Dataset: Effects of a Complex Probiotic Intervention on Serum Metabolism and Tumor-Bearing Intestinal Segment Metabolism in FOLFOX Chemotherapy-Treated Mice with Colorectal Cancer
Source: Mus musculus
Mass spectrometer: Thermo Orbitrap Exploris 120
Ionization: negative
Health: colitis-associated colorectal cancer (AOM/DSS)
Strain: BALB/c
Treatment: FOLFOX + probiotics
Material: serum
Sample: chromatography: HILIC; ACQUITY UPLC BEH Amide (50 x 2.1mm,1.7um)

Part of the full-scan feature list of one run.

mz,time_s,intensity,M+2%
529.424,29,5.0e5,-
869.668,29,4.3e5,-
172.957,29,4.3e5,-
747.561,29,3.9e5,-
758.473,29,3.2e5,-
900.630,30,2.0e6,26
129.091,30,1.6e6,-
874.613,30,1.0e6,-
759.562,30,1.0e6,-
873.597,30,9.0e5,-
211.133,30,8.4e5,-
895.453,30,8.3e5,-
237.112,30,7.8e5,-
897.453,30,7.7e5,-
321.081,30,6.2e5,-
403.187,30,5.2e5,-
197.042,30,4.2e5,-
140.919,30,4.0e5,-
792.576,30,4.0e5,-
788.596,30,3.8e5,-
1035.639,30,3.7e5,-
983.605,30,3.4e5,-
289.055,30,2.6e5,-
285.269,30,2.0e5,-
210.007,30,1.9e6,-
207.102,30,1.4e6,-
924.629,30,1.3e6,-
920.597,30,1.3e6,25
445.140,30,1.1e6,-
443.142,30,1.1e6,-
949.631,30,7.9e5,-
71.050,30,5.1e5,-
199.133,30,4.0e5,-
764.594,30,4.0e5,-
780.551,30,3.6e5,-
76.970,30,3.4e5,-
958.595,30,3.2e5,-
159.064,30,2.1e5,-
806.473,30,2.0e5,-
479.263,31,1.4e6,-
189.003,31,1.3e6,-
363.216,31,1.3e6,-
821.562,31,1.2e6,-
155.001,31,9.6e5,-
125.035,31,8.3e5,-
425.253,31,8.1e5,-
178.050,31,7.2e5,-
207.050,31,6.9e5,-
473.362,31,6.5e5,-
156.990,31,5.9e5,-
426.211,31,5.6e5,-
253.028,31,3.8e5,-
803.484,31,2.3e5,-
974.596,32,1.0e6,-
315.253,32,9.4e5,-
994.560,32,8.9e5,-
217.002,32,8.6e5,-
946.563,32,8.2e5,-
90.731,32,7.0e5,-
168.102,32,5.4e5,-
208.064,32,4.8e5,-
601.409,32,4.6e5,-
345.263,32,4.4e5,-
970.559,32,4.1e5,-
926.606,32,3.9e5,-
90.955,32,3.7e5,-
143.086,32,3.0e5,-
197.117,32,2.5e5,-
978.566,32,2.4e5,-
122.975,32,1.9e6,-
998.590,32,1.1e6,-
1006.597,32,4.4e5,-
97.040,32,3.2e5,-
982.597,32,2.9e5,-
106.041,32,2.6e5,-
229.143,32,2.4e5,-
497.248,32,2.1e5,-
137.010,32,1.9e5,-
1022.593,33,2.0e6,-
852.608,33,1.8e6,-
850.595,33,1.4e6,-
918.619,33,1.2e6,-
948.628,33,1.2e6,-
211.071,33,1.0e6,-
875.590,33,1.0e6,-
982.650,33,9.2e5,-
181.017,33,5.4e5,-
159.102,33,4.0e5,-
255.087,33,3.2e5,-
496.271,33,3.0e5,-
227.128,33,2.9e5,-
223.027,33,2.9e5,-
96.175,34,1.8e6,-
888.572,34,1.5e6,-
824.576,34,1.4e6,-
882.616,34,1.2e6,-
147.029,34,1.1e6,-
98.955,34,9.4e5,-
180.033,34,6.7e5,-
591.461,34,5.7e5,-
465.356,34,5.4e5,-
573.450,34,5.3e5,-
293.086,34,4.4e5,-
552.271,34,4.0e5,-
593.476,34,3.7e5,-
171.056,34,2.2e5,-
90.027,34,2.1e5,-
253.143,34,1.8e6,-
802.570,34,1.5e6,-
457.279,34,9.5e5,-
459.294,34,9.4e5,-
353.232,34,7.8e5,-
537.413,34,6.8e5,-
345.206,34,6.6e5,-
804.589,34,6.6e5,-
112.016,34,6.5e5,-
505.278,34,3.2e5,-
577.481,35,1.1e6,-
96.287,35,9.6e5,-
862.556,35,9.6e5,-
86.060,35,8.5e5,-
85.836,35,7.4e5,-
119.034,35,5.3e5,-
800.558,35,5.2e5,-
86.172,35,4.6e5,-
85.948,35,4.0e5,-
555.344,35,3.4e5,-
365.194,35,2.5e5,-
93.509,36,1.9e6,-
838.557,36,1.9e6,-
90.730,36,1.5e6,-
83.057,36,1.4e6,-
744.495,36,1.3e6,-
80.279,36,1.0e6,-
736.525,36,1.0e6,-
850.550,36,9.7e5,-
732.494,36,9.3e5,-
575.466,36,7.8e5,-
209.031,36,7.5e5,-
529.329,36,6.3e5,-
83.394,36,6.2e5,-
83.170,36,5.4e5,-
80.391,36,4.6e5,-
827.592,36,4.5e5,-
145.086,36,3.3e5,-
87.614,36,1.9e6,-
87.949,36,1.3e6,-
301.103,36,1.2e6,-
87.725,36,9.0e5,-
93.621,36,8.6e5,-
720.494,36,8.0e5,-
535.398,36,7.0e5,-
886.614,36,6.4e5,-
858.620,36,6.4e5,-
94.068,36,4.7e5,-
206.012,36,3.9e5,-
734.510,36,3.9e5,-
317.232,36,3.5e5,-
88.060,36,3.0e5,-
339.107,37,9.9e5,-
211.046,37,6.1e5,-
397.330,37,4.9e5,-
828.573,37,4.7e5,-
194.048,37,4.6e5,-
527.314,37,2.9e5,-
421.330,37,2.7e5,-
804.613,37,2.7e5,-
91.066,38,1.4e6,-
858.578,38,8.8e5,-
1004.593,38,5.7e5,-
204.145,38,3.6e5,-
802.555,38,1.6e6,-
725.527,38,1.3e6,-
804.571,38,9.3e5,-
521.419,38,7.1e5,-
955.561,38,5.3e5,-
469.098,38,4.3e5,-
547.434,38,2.7e5,-
483.114,39,1.9e6,-
728.556,39,1.5e6,-
85.282,39,1.4e6,-
82.504,39,1.4e6,-
82.280,39,1.3e6,-
82.168,39,1.2e6,-
266.138,39,1.2e6,-
151.039,39,9.8e5,-
163.025,39,8.8e5,-
940.551,39,7.7e5,-
512.267,39,6.9e5,-
85.058,39,6.6e5,-
82.616,39,6.2e5,-
82.392,39,5.9e5,-
817.494,39,5.7e5,-
953.547,39,5.6e5,-
254.175,39,5.2e5,-
918.565,39,4.8e5,-
551.466,39,4.1e5,-
173.008,40,2.1e6,-
728.520,40,1.8e6,-
303.232,40,1.7e6,-
79.390,40,1.7e6,-
712.489,40,1.7e6,-
287.007,40,1.6e6,-
283.190,40,1.6e6,-
179.034,40,1.3e6,-
199.133,40,1.2e6,-
211.097,40,1.2e6,-
285.206,40,1.1e6,-
799.557,40,1.1e6,-
507.221,40,1.1e6,-
503.263,40,9.5e5,-
142.060,40,9.0e5,-
233.029,40,9.0e5,-
834.581,40,8.2e5,-
227.201,40,7.9e5,-
226.144,40,7.2e5,-
916.558,40,7.1e5,-
519.403,40,7.1e5,-
119.016,40,6.5e5,-
79.501,40,6.5e5,-
277.216,40,6.4e5,-
252.159,40,6.4e5,-
287.221,40,6.2e5,-
183.102,40,5.9e5,-
309.206,40,5.4e5,-
482.118,40,5.4e5,-
351.217,40,4.8e5,-
451.088,40,4.6e5,-
549.450,40,4.5e5,-
493.388,40,4.2e5,-
305.247,40,4.2e5,-
479.263,40,4.1e5,-
909.564,40,4.0e5,-
271.190,40,3.9e5,-
309.278,40,3.9e5,-
959.598,40,3.9e5,-
801.569,40,3.8e5,-
175.024,40,3.6e5,-
250.093,40,3.6e5,-
201.112,40,3.3e5,-
228.159,40,3.3e5,-
130.087,40,3.3e5,-
103.040,40,3.3e5,-
250.144,40,3.2e5,-
324.072,40,3.1e5,-
301.216,40,3.1e5,-
471.346,40,3.0e5,-
83.013,40,3.0e5,-
161.008,40,2.5e5,-
154.036,40,2.4e5,-
166.050,40,2.4e5,-
71.013,40,2.0e6,-
149.045,40,1.9e6,-
101.060,40,1.7e6,-
196.010,40,1.7e6,-
253.216,40,1.7e6,-
359.185,40,1.5e6,-
457.279,40,1.4e6,-
946.561,40,1.4e6,-
201.149,40,1.3e6,-
209.117,40,7.9e5,-
242.056,40,6.8e5,-
269.247,40,6.3e5,-
449.326,40,5.7e5,-
241.071,40,5.7e5,-
806.530,40,5.5e5,-
377.232,40,5.3e5,-
147.011,40,5.1e5,-
795.547,40,4.9e5,-
349.237,40,4.9e5,-
259.190,40,4.8e5,-
90.950,40,4.8e5,-
237.112,40,4.5e5,-
189.003,40,4.5e5,-
268.154,40,4.4e5,-
285.062,40,4.2e5,-
805.572,40,4.1e5,-
139.025,40,4.0e5,-
145.050,40,4.0e5,-
557.285,40,3.5e5,-
461.326,40,3.5e5,-
136.040,40,3.4e5,-
363.216,40,3.4e5,-
88.064,40,3.3e5,-
532.274,40,3.3e5,-
855.499,40,3.3e5,-
389.268,40,3.0e5,-
140.986,40,2.8e5,-
311.221,40,2.7e5,-
391.211,40,2.4e5,-
888.592,41,1.8e6,-
555.271,41,1.6e6,-
163.039,41,1.5e6,-
966.578,41,1.4e6,-
333.206,41,1.2e6,-
994.610,41,1.2e6,-
968.592,41,1.0e6,-
832.561,41,1.0e6,-
943.581,41,9.2e5,-
389.133,41,8.9e5,-
339.057,41,8.7e5,-
496.245,41,8.5e5,-
557.248,41,8.4e5,-
213.016,41,7.9e5,-
433.279,41,7.0e5,-
934.598,41,6.6e5,72
211.133,41,6.3e5,-
455.263,41,6.3e5,-
1018.611,41,6.0e5,-
974.593,41,5.3e5,-
251.095,41,5.0e5,-
125.060,41,4.9e5,-
250.111,41,4.3e5,-
830.549,41,4.2e5,-
162.055,41,3.9e5,-
325.183,41,3.7e5,-
76.970,41,3.4e5,-
351.055,41,3.2e5,-
271.173,41,3.0e5,-
231.159,41,2.9e5,-
157.123,41,2.7e5,-
513.270,41,2.7e5,-
199.169,41,2.6e5,-
255.079,42,1.6e6,-
1012.656,42,1.5e6,25
509.321,42,1.4e6,-
387.176,42,1.3e6,-
483.306,42,1.3e6,-
401.082,42,1.1e6,-
898.576,42,1.1e6,-
455.140,42,1.1e6,-
369.299,42,1.0e6,-
507.305,42,9.0e5,-
511.337,42,7.9e5,-
930.567,42,7.5e5,-
1032.625,42,4.8e5,-
485.249,42,4.7e5,-
520.245,42,4.5e5,-
329.232,42,4.2e5,-
1010.639,42,3.5e5,-
960.622,42,3.0e5,-
1036.656,42,2.9e5,-
916.661,42,2.4e5,-
157.086,42,1.6e6,-
184.061,42,7.8e5,-
335.221,42,7.6e5,-
908.560,42,7.4e5,-
186.055,42,6.7e5,-
914.550,42,6.3e5,-
337.149,42,4.3e5,-
453.186,42,4.1e5,-
1008.624,42,4.0e5,-
296.061,42,2.8e5,-
785.474,42,2.7e5,-
389.289,42,2.6e5,-
187.133,43,1.7e6,-
270.170,43,1.5e6,-
761.578,43,1.3e6,-
255.159,43,1.1e6,-
531.271,43,8.4e5,-
511.303,43,8.1e5,-
912.591,43,5.6e5,-
277.019,43,3.8e5,-
335.151,43,3.7e5,-
309.069,43,3.0e5,-
327.217,43,2.7e5,-
895.623,43,2.3e5,-
116.043,43,2.3e5,-
130.014,43,1.7e5,-
213.149,44,1.4e6,-
102.019,44,1.1e6,-
151.061,44,6.7e5,-
294.045,44,5.4e5,-
367.284,44,5.3e5,-
926.606,44,5.0e5,-
191.072,44,4.9e5,-
161.045,44,4.7e5,-
297.065,44,4.5e5,-
215.013,44,3.4e5,-
97.040,44,3.2e5,-
409.306,44,3.2e5,-
91.040,44,2.7e5,-
241.011,44,2.3e5,-
924.634,44,2.3e5,-
249.025,44,2.0e5,-
582.376,44,2.0e5,-
223.027,44,1.9e5,-
509.287,44,1.9e6,-
91.055,44,9.9e5,-
172.957,44,7.2e5,-
232.924,44,4.6e5,-
439.232,44,2.2e5,-
978.564,44,1.8e5,-
180.033,45,5.8e5,-
140.010,45,5.3e5,-
135.045,45,3.9e5,-
778.537,45,3.3e5,-
309.118,45,2.9e5,-
295.029,45,2.3e5,-
98.024,45,1.7e5,-
